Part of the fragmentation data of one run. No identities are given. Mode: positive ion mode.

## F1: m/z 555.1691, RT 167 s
| m/z | rel. int. |
|---|---|
| 130.059 | 164 |
| 181.049 | 999 |
| 182.053 | 252 |
| 199.062 | 208 |
| 213.073 | 225 |
| 219.095 | 159 |
| 265.110 | 159 |
| 284.160 | 212 |
| 309.157 | 270 |
| 343.098 | 327 |

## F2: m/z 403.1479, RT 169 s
| m/z | rel. int. |
|---|---|
| 107.088 | 277 |
| 113.072 | 999 |
| 177.062 | 338 |
| 230.183 | 277 |
| 252.151 | 261 |
| 260.096 | 292 |
| 262.139 | 292 |
| 277.111 | 315 |
| 291.162 | 277 |
| 369.188 | 338 |

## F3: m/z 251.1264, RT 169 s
| m/z | rel. int. |
|---|---|
| 105.068 | 157 |
| 121.101 | 167 |
| 173.057 | 172 |
| 209.116 | 183 |
| 217.034 | 223 |
| 233.074 | 162 |
| 234.112 | 167 |
| 237.041 | 188 |
| 249.102 | 183 |
| 251.126 | 999 |

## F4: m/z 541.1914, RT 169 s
| m/z | rel. int. |
|---|---|
| 181.049 | 999 |
| 199.066 | 328 |
| 219.099 | 255 |
| 249.089 | 211 |
| 281.141 | 186 |
| 283.151 | 304 |
| 297.166 | 186 |
| 310.120 | 186 |
| 323.149 | 181 |
| 325.265 | 181 |

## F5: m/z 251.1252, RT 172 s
| m/z | rel. int. |
|---|---|
| 103.055 | 245 |
| 117.090 | 211 |
| 120.087 | 231 |
| 123.049 | 265 |
| 130.042 | 204 |
| 165.115 | 231 |
| 219.074 | 197 |
| 219.118 | 217 |
| 233.046 | 258 |
| 251.125 | 999 |

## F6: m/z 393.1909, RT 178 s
| m/z | rel. int. |
|---|---|
| 151.045 | 184 |
| 161.062 | 318 |
| 167.070 | 352 |
| 167.104 | 190 |
| 177.093 | 999 |
| 193.085 | 368 |
| 195.107 | 363 |
| 220.122 | 201 |
| 225.080 | 201 |
| 255.160 | 195 |

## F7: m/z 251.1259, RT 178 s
| m/z | rel. int. |
|---|---|
| 93.069 | 999 |
| 111.079 | 815 |
| 135.080 | 946 |
| 160.087 | 815 |
| 161.056 | 762 |
| 175.075 | 973 |
| 198.094 | 973 |
| 232.169 | 815 |
| 239.086 | 841 |
| 241.111 | 815 |

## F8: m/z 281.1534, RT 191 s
| m/z | rel. int. |
|---|---|
| 107.050 | 586 |
| 113.055 | 620 |
| 133.067 | 655 |
| 143.109 | 586 |
| 159.119 | 586 |
| 167.073 | 620 |
| 175.122 | 637 |
| 229.117 | 637 |
| 263.131 | 620 |
| 265.149 | 999 |

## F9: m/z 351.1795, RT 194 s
| m/z | rel. int. |
|---|---|
| 107.050 | 230 |
| 127.089 | 106 |
| 159.101 | 127 |
| 207.072 | 127 |
| 248.062 | 97 |
| 260.105 | 121 |
| 267.090 | 127 |
| 289.077 | 144 |
| 333.171 | 136 |
| 351.181 | 999 |

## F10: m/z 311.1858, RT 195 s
| m/z | rel. int. |
|---|---|
| 109.065 | 335 |
| 181.061 | 304 |
| 201.162 | 329 |
| 217.120 | 236 |
| 237.089 | 639 |
| 253.141 | 285 |
| 259.207 | 242 |
| 295.134 | 428 |
| 309.211 | 298 |
| 311.184 | 999 |

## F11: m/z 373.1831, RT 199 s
| m/z | rel. int. |
|---|---|
| 113.063 | 50 |
| 161.055 | 70 |
| 165.063 | 42 |
| 223.074 | 47 |
| 283.117 | 48 |
| 308.162 | 44 |
| 310.088 | 50 |
| 311.053 | 46 |
| 335.712 | 46 |
| 373.183 | 999 |

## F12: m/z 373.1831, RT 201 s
| m/z | rel. int. |
|---|---|
| 107.053 | 279 |
| 135.080 | 262 |
| 138.077 | 344 |
| 147.120 | 279 |
| 269.084 | 369 |
| 284.032 | 328 |
| 311.151 | 279 |
| 319.222 | 270 |
| 358.173 | 279 |
| 373.180 | 999 |

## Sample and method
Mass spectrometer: maXis
Run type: blank
Method: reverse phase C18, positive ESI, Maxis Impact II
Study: Lululemon clothes study
MassIVE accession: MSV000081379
